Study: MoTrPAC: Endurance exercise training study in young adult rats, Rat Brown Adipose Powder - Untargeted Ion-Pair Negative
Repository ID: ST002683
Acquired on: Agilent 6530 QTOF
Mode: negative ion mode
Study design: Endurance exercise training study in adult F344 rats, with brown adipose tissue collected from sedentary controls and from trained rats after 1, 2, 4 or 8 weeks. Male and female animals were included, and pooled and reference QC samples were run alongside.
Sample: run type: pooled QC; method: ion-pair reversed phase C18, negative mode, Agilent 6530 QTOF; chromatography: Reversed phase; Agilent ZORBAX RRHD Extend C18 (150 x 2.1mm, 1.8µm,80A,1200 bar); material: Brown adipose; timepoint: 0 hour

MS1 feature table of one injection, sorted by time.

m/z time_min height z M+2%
884.254 14.95 2.0e3 - -
953.494 14.97 8.0e3 1 16
279.233 14.97 6.1e3 - -
570.306 14.97 5.2e3 - -
1038.471 14.97 4.9e3 1 -
528.274 14.97 4.0e3 1 -
1123.449 14.97 3.8e3 - -
411.243 14.97 3.6e3 - -
740.256 14.97 2.2e3 - -
1030.208 14.99 8.3e3 1 -
1148.653 14.99 8.2e3 1 -
585.257 14.99 7.6e3 - -
1115.186 14.99 7.0e3 1 -
687.325 14.99 5.4e3 1 -
670.234 14.99 4.4e3 1 -
854.500 14.99 4.0e3 1 -
526.296 14.99 3.9e3 - -
528.306 14.99 2.6e3 - -
1043.611 14.99 2.6e3 - -
840.188 14.99 2.4e3 - -
571.293 15.00 7.0e3 - -
275.202 15.00 6.7e3 - -
684.350 15.00 4.1e3 - -
213.187 15.00 3.4e3 - -
455.269 15.00 2.2e3 - -
540.333 15.02 4.6e3 1 -
399.250 15.02 3.0e3 - -
353.217 15.02 2.6e3 - -
663.324 15.04 8.6e3 1 -
844.517 15.04 7.3e3 - -
660.349 15.04 7.1e3 1 -
830.501 15.04 4.2e3 1 -
561.257 15.04 4.0e3 1 -
522.286 15.04 3.3e3 - -
995.611 15.04 2.4e3 - -
504.311 15.04 2.4e3 - -
646.233 15.04 2.3e3 - -
520.232 15.04 2.2e3 - -
731.210 15.04 2.0e3 - -
1176.164 15.05 7.6e3 1 12
349.206 15.05 6.6e3 - -
457.238 15.05 3.1e3 - -
1047.485 15.05 1.9e3 - -
858.533 15.07 7.5e3 1 23
447.215 15.07 3.8e3 - -
943.511 15.07 3.7e3 1 -
1028.489 15.07 2.5e3 - -
497.251 15.07 1.9e3 - -
594.132 15.09 7.8e3 - -
433.236 15.09 6.4e3 1 -
496.234 15.09 4.8e3 - -
934.042 15.09 3.7e3 - -
671.351 15.09 3.5e3 1 -
336.180 15.09 2.7e3 - -
597.304 15.10 6.4e3 1 -
764.088 15.10 5.3e3 - -
849.066 15.10 5.1e3 1 -
975.498 15.10 2.9e3 1 -
483.274 15.10 2.8e3 - -
868.065 15.10 2.1e3 2 -
631.337 15.12 7.9e3 1 -
271.228 15.12 3.4e3 - -
628.361 15.12 3.3e3 1 -
1076.653 15.12 2.5e3 - -
405.261 15.12 2.2e3 - -
570.329 15.12 2.2e3 - -
1067.186 15.14 7.3e3 - -
452.279 15.14 4.9e3 - -
834.533 15.14 4.1e3 1 22
680.364 15.14 3.7e3 1 -
569.322 15.14 2.6e3 - -
919.510 15.14 2.5e3 1 -
765.341 15.14 2.5e3 - -
508.222 15.14 2.2e3 - -
573.423 15.15 5.9e3 1 -
607.263 15.15 5.7e3 1 -
1152.164 15.15 5.6e3 - -
1137.630 15.15 3.7e3 - -
639.325 15.15 3.7e3 1 -
1052.654 15.15 3.6e3 - -
636.351 15.15 2.9e3 - -
1023.486 15.15 2.0e3 - -
239.202 15.17 6.3e3 - -
473.232 15.17 5.1e3 - -
457.401 15.17 2.6e3 - -
1004.488 15.17 2.1e3 1 -
799.197 15.17 2.0e3 - -
714.221 15.17 1.9e3 - -
643.188 15.17 1.9e3 - -
679.110 15.19 7.5e3 1 -
509.290 15.19 5.9e3 - -
1103.999 15.19 2.9e3 - -
1188.978 15.19 2.9e3 1 -
629.244 15.19 2.9e3 - -
421.205 15.19 2.3e3 - -
595.136 15.19 2.0e3 - -
558.210 15.19 2.0e3 - -
911.764 15.20 7.6e3 1 -
316.921 15.20 5.8e3 - -
367.232 15.20 4.4e3 - -
1019.020 15.20 3.6e3 - -
390.312 15.20 2.8e3 - -
303.200 15.20 1.9e3 - -
826.787 15.22 8.8e3 - -
996.742 15.22 5.9e3 - -
1166.696 15.22 4.2e3 - -
974.206 15.22 2.4e3 - -
1056.166 15.22 2.2e3 - -
458.349 15.22 2.0e3 1 -
549.319 15.24 8.6e3 1 11
546.304 15.24 7.9e3 1 -
604.363 15.24 7.4e3 1 -
383.222 15.24 6.3e3 - -
1081.719 15.24 6.2e3 - -
231.943 15.24 5.7e3 - -
716.257 15.24 5.3e3 1 -
719.274 15.24 5.2e3 - -
673.368 15.24 4.8e3 1 -
801.235 15.24 4.6e3 1 -
692.314 15.24 4.1e3 1 -
804.252 15.24 3.9e3 - -
713.355 15.24 3.6e3 - -
889.231 15.24 3.2e3 - -
862.268 15.24 2.6e3 - -
670.392 15.24 2.6e3 - -
971.189 15.24 2.5e3 - -
1059.183 15.24 2.5e3 - -
464.342 15.24 2.2e3 - -
947.248 15.24 2.1e3 - -
648.250 15.24 2.0e3 - -
687.384 15.25 7.3e3 1 -
668.313 15.25 6.6e3 1 -
753.291 15.25 5.6e3 1 -
838.269 15.25 5.0e3 - -
460.284 15.25 4.1e3 1 -
375.251 15.25 3.9e3 1 -
563.272 15.25 3.4e3 - -
923.245 15.25 3.3e3 - -
312.254 15.25 2.6e3 - -
886.214 15.25 2.6e3 - -
684.410 15.25 2.5e3 - -
461.366 15.25 2.0e3 - -
1093.200 15.25 1.9e3 - -
481.330 15.27 5.6e3 1 -
469.284 15.27 5.1e3 - -
513.311 15.27 3.1e3 - -
566.501 15.27 2.3e3 - -
707.209 15.27 2.2e3 - -
601.421 15.27 2.0e3 - -
537.257 15.29 5.6e3 - -
444.198 15.29 5.3e3 - -
459.128 15.29 4.9e3 - -
1032.587 15.29 3.5e3 1 -
796.550 15.29 3.3e3 1 -
622.233 15.29 3.1e3 - -
1117.564 15.29 2.3e3 1 -
447.173 15.29 2.0e3 - -
299.201 15.29 1.9e3 - -
728.279 15.30 8.4e3 - -
947.609 15.30 7.4e3 1 -
854.553 15.30 6.5e3 1 -
857.526 15.30 6.2e3 1 -
441.223 15.30 4.7e3 1 -
143.992 15.30 4.3e3 - -
382.296 15.30 2.4e3 - -
456.153 15.30 2.1e3 - -
601.362 15.30 1.9e3 - -
527.408 15.32 6.4e3 1 -
540.332 15.32 4.9e3 1 -
806.502 15.32 4.3e3 - -
807.507 15.32 4.2e3 1 -
820.517 15.32 4.1e3 1 -
528.474 15.32 3.6e3 - -
530.303 15.32 3.3e3 - -
505.426 15.32 2.9e3 - -
1134.657 15.32 2.8e3 1 -
718.353 15.32 2.1e3 1 -
455.411 15.33 6.5e3 1 -
724.302 15.33 3.7e3 1 -
721.327 15.33 2.8e3 1 -
804.539 15.33 2.3e3 - -
391.208 15.33 2.1e3 - -
792.485 15.33 2.0e3 1 -
351.221 15.35 8.1e3 - -
1045.668 15.35 5.8e3 1 -
381.247 15.35 5.6e3 1 -
472.235 15.35 3.6e3 - -
394.183 15.35 2.9e3 - -
484.365 15.35 2.7e3 - -
1067.648 15.35 2.2e3 - -
583.256 15.35 2.1e3 - -
281.249 15.37 7.9e3 1 -
572.318 15.37 7.3e3 1 -
401.267 15.37 4.5e3 - -
405.222 15.37 2.7e3 - -
729.282 15.37 2.7e3 - -
487.341 15.37 2.5e3 - -
1023.485 15.37 2.1e3 - -
742.273 15.37 2.0e3 - -
141.017 15.40 3.9e3 - -
